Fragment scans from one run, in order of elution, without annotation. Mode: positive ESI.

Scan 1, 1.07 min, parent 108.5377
Intense: 97.505 97.517 98.512. Moderate: 89.524 90.947 97.514 102.162 106.396.

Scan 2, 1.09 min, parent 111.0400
Intense: 87.007 95.878 96.008 97.026 99.016.

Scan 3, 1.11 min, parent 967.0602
Intense: 228.906 236.955 570.733 571.988 678.032 721.986 748.885 773.709 785.426 800.029 833.897 898.560 922.018 923.000.

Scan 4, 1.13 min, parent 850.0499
Intense: 277.001 389.970 454.118 645.581 677.085 808.012 808.395. Moderate: 157.086 227.925 337.933 379.028 645.637 807.497 808.968.

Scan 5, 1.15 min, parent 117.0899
Intense: 80.990 98.958 99.041 114.044 117.091.

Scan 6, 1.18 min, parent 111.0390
Intense: 74.972 87.004 96.010 97.010 99.013 100.029 102.033.

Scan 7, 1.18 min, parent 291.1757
Intense: 157.085. Moderate: 89.055 112.082 161.137 174.897 193.001 266.895 273.061 274.878. Faint: 157.150 232.927.

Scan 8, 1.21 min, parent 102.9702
Intense: 79.016 88.021 99.530.

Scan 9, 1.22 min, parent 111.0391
Intense: 87.005 88.026 96.010 97.028 99.016 108.014.

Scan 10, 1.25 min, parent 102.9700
Intense: 79.018 100.033.

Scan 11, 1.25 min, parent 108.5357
Intense: 88.506 89.507 90.952 97.510 98.511 99.020. Moderate: 97.218.

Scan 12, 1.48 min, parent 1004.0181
Intense: 337.100 365.140 609.825 691.223 943.999. Moderate: 193.081 249.071 341.913 511.685 637.952 754.243 899.347 944.138 944.955.

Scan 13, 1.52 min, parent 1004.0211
Intense: 407.157 747.026 764.954 789.700 821.618 843.598 857.564 857.890 941.739 943.992 944.138 959.131. Moderate: 819.061 945.023.

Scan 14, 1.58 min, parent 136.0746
Intense: 107.049 116.960 119.046 136.073.

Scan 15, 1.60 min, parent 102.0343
Intense: 79.018 85.029 88.023.

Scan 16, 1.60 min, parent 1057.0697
Intense: 114.101 136.073 503.173 921.969 943.977. Moderate: 132.111 187.077 233.085 631.112 790.013 871.670 896.000 903.250 954.974.

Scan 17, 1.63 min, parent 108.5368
Intense: 97.514 98.511. Moderate: 87.007 106.523 108.539.

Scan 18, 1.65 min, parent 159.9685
Intense: 97.976 109.039 131.967 141.960 142.957 148.975 159.967. Moderate: 123.079 132.974 137.967.

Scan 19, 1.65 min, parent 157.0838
Intense: 98.011 113.984 119.087 144.105 157.082.

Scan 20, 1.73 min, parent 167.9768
Intense: 89.060 122.060 130.013 130.965 155.968 162.168 167.975. Moderate: 149.933 149.960 156.938.

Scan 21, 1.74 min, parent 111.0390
Intense: 88.024 96.009 97.024 97.988 99.011. Moderate: 99.053.

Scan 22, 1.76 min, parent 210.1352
Intense: 148.113 175.094 183.096 193.139 195.128.

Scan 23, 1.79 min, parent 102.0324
Intense: 88.022 97.028 100.033.

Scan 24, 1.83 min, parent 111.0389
Intense: 87.003 96.010 99.018. Moderate: 100.936.

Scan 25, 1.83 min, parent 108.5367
Intense: 89.507 91.946 97.512 97.530 98.513 105.019. Moderate: 90.946 99.543.

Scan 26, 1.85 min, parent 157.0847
Intense: 120.982 139.994 157.086.

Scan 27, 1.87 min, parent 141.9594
Intense: 82.026 125.097.

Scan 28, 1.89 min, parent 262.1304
Intense: 95.049 135.006 167.086 174.989 216.025 243.977 245.090 262.129. Faint: 158.932.

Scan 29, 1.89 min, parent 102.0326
Intense: 88.027 91.030 97.032.

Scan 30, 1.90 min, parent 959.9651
Intense: 283.152 707.367 773.854 787.277 820.314 855.191 856.773 882.709 957.983 959.956. Moderate: 718.636 836.891 843.771 859.959.

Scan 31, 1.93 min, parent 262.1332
Intense: 262.133. Moderate: 149.060 161.097 166.942 174.130 209.092 231.014 243.226 252.834. Faint: 136.984.

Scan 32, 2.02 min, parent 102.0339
Intense: 88.025 97.028 100.029. Moderate: 79.016 84.958.

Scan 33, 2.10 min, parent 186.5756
Intense: 83.086 86.067 125.101 131.970 149.085 151.042 153.094 157.059 157.127 165.043 166.016 166.062 174.046 175.069.

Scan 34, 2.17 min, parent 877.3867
Intense: 191.037 224.990 237.108 297.153 299.044 395.976 487.055 519.961 583.879 703.170 723.488 757.714 780.121 807.255.

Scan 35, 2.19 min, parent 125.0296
Intense: 89.939 90.022.

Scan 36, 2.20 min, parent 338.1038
Intense: 120.100 155.076 159.044 197.074 209.087 223.840 243.124 275.198 297.139 300.128 302.284 332.206. Moderate: 287.032. Faint: 307.962.

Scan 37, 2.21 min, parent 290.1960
Intense: 290.197. Moderate: 85.032 94.115 123.040 139.040 144.095 145.054 157.137 204.124 213.104 249.168 250.941 261.023 270.064.

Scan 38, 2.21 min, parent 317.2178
Intense: 126.113 207.174 317.219. Moderate: 84.082 102.093 128.087 130.086 180.897 189.039 215.117 231.144 237.099 254.912 294.998.

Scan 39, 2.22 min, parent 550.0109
Intense: 111.081 133.970 267.067 275.158 276.161 286.077 341.164 341.234 344.945 442.982 512.824 526.982 537.011 539.497.

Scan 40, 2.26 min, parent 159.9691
Intense: 88.933 90.948 97.967 100.944 113.961 131.981 141.958.

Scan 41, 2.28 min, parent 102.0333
Intense: 79.018 88.023. Moderate: 97.030. Faint: 83.981.

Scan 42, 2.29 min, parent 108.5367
Intense: 90.946 98.017 104.019 105.015 105.110.

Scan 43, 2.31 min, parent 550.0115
Intense: 115.962 159.004 237.044 297.167 309.142 342.921 366.045 387.137 428.822 445.060 526.995 548.231. Moderate: 201.863 240.004.

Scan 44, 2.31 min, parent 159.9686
Intense: 101.000 131.977 159.968. Moderate: 84.959 113.962 115.977 117.960 125.983 141.091 141.957 142.119 143.066.

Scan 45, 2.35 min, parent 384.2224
Intense: 111.043 131.073 175.136 357.102 367.198 367.246 368.201 384.218. Moderate: 113.059 155.076 261.125 284.204 338.211 346.183.

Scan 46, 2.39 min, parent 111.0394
Intense: 79.020 97.030 99.013 111.039. Moderate: 86.999 96.065. Faint: 99.870.

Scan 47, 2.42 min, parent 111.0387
Intense: 87.005 88.002 96.008 97.032 99.012 106.033 108.018.

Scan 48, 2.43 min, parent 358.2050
Intense: 105.035 149.058 163.075 163.103 207.125 286.218 331.206 341.186. Moderate: 227.126 237.136 320.232 339.180 339.338 342.031.

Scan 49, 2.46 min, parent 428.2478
Intense: 411.225 412.222. Moderate: 90.059 95.049 103.044 111.043 112.049 133.087 164.932 248.996 295.199 359.245 359.875 428.242.

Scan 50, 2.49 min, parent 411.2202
Intense: 131.072 411.220. Moderate: 89.058 129.076 133.084 151.094 158.989 199.094 217.108 302.142 343.194 361.075 388.103 409.174.

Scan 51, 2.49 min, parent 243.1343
Intense: 97.067 126.095 132.101 175.028 197.131 202.995 207.142 215.140 225.121 226.178 227.087. Moderate: 200.094 214.208.

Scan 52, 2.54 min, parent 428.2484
Intense: 118.089 317.067 323.166 399.071 411.225. Moderate: 131.076 258.917 265.947 268.111 279.112 280.925 291.125 330.888 409.282.

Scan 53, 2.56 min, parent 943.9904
Intense: 943.995. Moderate: 133.920 252.133 255.030 270.891 291.088 464.976 661.385 669.555 794.983 821.937 825.052 834.943 907.108.

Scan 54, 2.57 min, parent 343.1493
Intense: 163.077 177.136 214.910 225.112 274.957 279.162 324.218 341.259. Moderate: 135.015 326.017 341.204 341.234. Faint: 150.006 261.315.

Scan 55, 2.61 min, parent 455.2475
Intense: 455.251. Moderate: 90.061 108.053 129.056 133.086 175.096 177.107 182.075 195.131 199.096 217.101 261.129 287.154 426.827.

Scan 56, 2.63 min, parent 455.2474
Intense: 99.043 101.064 133.087 137.057 140.077 155.070 175.091 177.117 184.100 306.077 331.178 356.227 411.206 455.251.

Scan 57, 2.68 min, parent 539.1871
Intense: 133.964 140.065 167.065 175.036 177.038 202.061 280.043 304.154 321.076 363.171 384.072 510.001 520.179 539.183.

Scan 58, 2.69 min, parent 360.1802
Intense: 90.975 133.087 163.074 164.044 204.937 207.034 209.107 261.039 313.199 323.334 331.214 341.223 345.089 350.234.

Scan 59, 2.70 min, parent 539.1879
Intense: 175.033 193.081 265.141 266.807 327.160 364.905 371.086 409.101 431.935 476.552 522.985 537.209 537.454 539.188.

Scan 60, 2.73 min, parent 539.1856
Intense: 133.962 137.056 181.052 272.097 295.118 324.397 357.699 392.971 459.152 481.905 527.002 527.988 537.227 539.182.

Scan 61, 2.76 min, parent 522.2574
Intense: 142.122 332.209 336.057 337.101 390.095 450.947 485.240 493.097 504.547 507.494 507.983 522.258. Moderate: 515.262 518.915.

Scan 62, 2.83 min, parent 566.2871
Intense: 566.287. Moderate: 219.106 563.341 564.062. Faint: 171.061 186.094 191.103 268.853 283.149 291.139 310.065 331.080 404.266 488.029.

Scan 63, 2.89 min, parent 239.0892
Intense: 239.088. Moderate: 91.062 111.083 120.083 142.943 163.119 177.114 192.100 223.109. Faint: 236.065.

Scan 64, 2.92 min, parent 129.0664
Intense: 83.060 84.047 129.068.

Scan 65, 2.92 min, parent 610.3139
Intense: 610.311. Moderate: 119.055 171.053 336.155 341.101 480.339 510.319 513.102 566.075 573.239 574.730 579.228 590.335 607.364.

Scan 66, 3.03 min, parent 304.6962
Intense: 77.989 89.060 133.087 146.092 161.079 162.021 169.122 171.066 177.112 284.066 285.176 296.172 296.197 296.689.

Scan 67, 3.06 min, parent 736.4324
Intense: 100.045 113.059 115.059 133.083 134.092 155.068 157.090 173.083 177.112 217.107 249.115 387.191 563.174 736.424.

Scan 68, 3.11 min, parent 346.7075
Intense: 125.059 132.077 133.089 144.079 174.088 177.107 182.064 196.851 286.117 292.201 301.193 319.103 338.185 338.686.

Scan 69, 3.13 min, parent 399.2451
Intense: 89.060 90.063 95.048 125.061 129.054 134.091 155.080 241.137 266.061 274.147 285.154 382.216 382.724 383.228.

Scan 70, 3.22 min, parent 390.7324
Intense: 89.060 133.088 211.165 219.126 382.221. Moderate: 87.042 99.044 100.050 149.022 175.091 176.103 177.110 206.108 307.174.

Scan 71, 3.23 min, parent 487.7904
Intense: 89.060 111.047 132.960 133.085 155.068 197.116 239.151 241.132 329.194 369.200 415.243 457.271 479.274 479.789.

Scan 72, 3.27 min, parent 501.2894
Intense: 87.048 89.060 133.086 195.127 205.096 207.134 221.136 245.087 261.135 327.203 327.984 331.138 367.716 490.263.

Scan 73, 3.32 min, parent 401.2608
Intense: 100.055 133.087 177.111 210.114 221.145 241.132 243.152 254.148 287.181 298.172 307.181 341.954 384.238 392.749.

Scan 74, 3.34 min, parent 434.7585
Intense: 102.069 117.098 133.089 155.110 175.099 177.113 241.157 270.110 285.164 311.190 316.179 330.682 426.244 427.253.

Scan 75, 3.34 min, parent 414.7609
Intense: 89.060 124.078 133.085 177.112 188.098 199.128 221.138 222.145 243.152 289.155 406.254 406.751 407.739 414.766.

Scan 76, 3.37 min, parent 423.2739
Intense: 89.061 124.085 130.109 133.084 133.108 155.095 186.115 265.163 406.246 406.744 414.766. Moderate: 221.138 270.028 417.214.

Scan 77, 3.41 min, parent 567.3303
Intense: 89.061 133.086 175.100 177.111 294.166. Moderate: 131.081 199.084 210.120 213.046 222.139 303.180 331.182 382.228 546.353.

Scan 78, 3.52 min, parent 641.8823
Intense: 89.063 131.070 133.086 177.109 181.084 195.125 243.115 257.129 287.147 486.906 611.359 633.373 633.868 641.884.

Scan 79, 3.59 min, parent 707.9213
Intense: 89.060 133.087 177.115 283.170 699.410 707.924. Moderate: 199.096 206.117 269.138 419.232 478.790 685.900 699.914 700.410.

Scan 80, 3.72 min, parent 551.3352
Intense: 89.058 133.087 177.111 196.778 261.129 265.160 328.863 364.219 437.244 448.253 530.956 540.325 545.991 547.306.

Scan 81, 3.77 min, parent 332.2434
Intense: 149.061 332.244. Moderate: 133.066 144.100. Faint: 85.023 103.036 111.077 153.126 157.060 217.125 246.137 257.161 266.729 269.176.

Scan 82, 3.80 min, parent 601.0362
Intense: 89.061 133.085 177.114 239.146 525.294 589.672 591.675. Moderate: 113.058 355.230 371.219 436.193 520.331 583.303 591.029.

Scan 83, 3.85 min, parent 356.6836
Intense: 101.086 110.104 164.039 179.047 181.156 184.075 227.133 268.163 298.182 305.170 356.681. Moderate: 104.109 180.051 181.057.

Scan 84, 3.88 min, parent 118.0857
Intense: 118.085. Moderate: 99.004.

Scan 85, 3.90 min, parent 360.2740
Intense: 104.108 163.079 164.075 184.072 269.171 358.255 360.271. Moderate: 141.090 144.014 198.102 199.133 264.918 349.717 358.185.

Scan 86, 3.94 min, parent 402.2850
Intense: 163.150 402.283. Moderate: 95.868 105.120 123.079 135.080 137.133 159.075 173.012 177.165 211.156 221.151 271.150 384.131.

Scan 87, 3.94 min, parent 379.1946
Intense: 109.103 133.101 157.098 173.129 232.076 264.992 283.239 312.039 321.165 322.174 323.174 339.111 365.159 379.196.

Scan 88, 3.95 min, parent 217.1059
Intense: 97.992 106.046 148.927 155.017 156.013 169.917 200.073. Moderate: 91.058 158.141 173.079 199.130 205.122. Faint: 155.944.

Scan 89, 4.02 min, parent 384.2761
Intense: 121.105 127.112 163.152 191.139 295.101 323.192 349.048 382.257 384.274. Moderate: 80.947 85.038 91.054 292.678 305.202.

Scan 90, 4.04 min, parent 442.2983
Intense: 103.073 128.008 147.109 173.127 185.073 191.133 251.171 360.181 385.242 386.238 442.300. Moderate: 277.094 320.175 409.217.

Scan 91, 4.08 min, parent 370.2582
Intense: 184.073 370.259. Moderate: 104.108 181.156 281.171. Faint: 99.080 130.088 155.138 162.021 163.025 166.067 217.125 310.167 361.204.

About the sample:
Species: Homo sapiens
MS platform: maXis
Clinical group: healthy
Method: C18 positive ESI, maXis Q-TOF
Time: week 9
Treatment: personal products resumed
Material: skin swab, Armpit
Data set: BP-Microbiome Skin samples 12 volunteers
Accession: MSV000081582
